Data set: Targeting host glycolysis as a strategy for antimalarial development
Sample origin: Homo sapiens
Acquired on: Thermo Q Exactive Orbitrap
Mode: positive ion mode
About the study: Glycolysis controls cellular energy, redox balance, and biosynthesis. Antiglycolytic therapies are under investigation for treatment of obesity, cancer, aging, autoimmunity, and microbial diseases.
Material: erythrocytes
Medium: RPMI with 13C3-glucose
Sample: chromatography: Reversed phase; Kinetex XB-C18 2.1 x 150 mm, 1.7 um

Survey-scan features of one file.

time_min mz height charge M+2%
1.24 81.018 1.2e8 - -
1.24 101.004 5.3e7 1 5
1.24 86.097 4.7e7 1 -
1.24 136.076 9.8e6 - -
1.24 137.002 3.9e6 - -
1.24 179.017 3.5e6 - -
1.24 116.978 3.3e6 - -
1.24 210.116 2.9e6 - -
1.24 890.884 2.5e6 - -
1.24 890.770 2.2e6 - -
1.24 890.942 2.2e6 - -
1.24 890.647 2.1e6 - -
1.24 890.710 2.0e6 - -
1.24 796.212 1.7e6 - -
1.24 145.988 1.3e6 - -
1.24 722.099 1.2e6 - -
1.24 301.958 1.1e6 - -
1.24 755.251 1.0e6 - -
1.24 273.963 8.7e5 - -
1.24 167.487 8.0e5 - -
1.24 65.995 7.1e5 - -
1.24 88.040 4.9e5 - -
1.25 79.022 2.1e9 - -
1.25 757.503 5.1e6 - -
1.25 721.097 4.7e6 3 -
1.25 658.699 4.7e6 - -
1.25 120.081 4.7e6 - -
1.25 841.002 2.8e6 - -
1.25 688.321 2.0e6 2 -
1.25 414.216 1.8e6 - -
1.25 722.145 1.3e6 - -
1.25 507.355 1.2e6 - -
1.25 794.895 9.5e5 - -
1.25 794.158 8.0e5 - -
1.25 398.242 8.0e5 - -
1.25 794.211 8.0e5 - -
1.25 209.965 6.9e5 - -
1.25 795.472 6.6e5 - -
1.26 688.503 6.9e6 1 -
1.26 841.168 6.4e6 - -
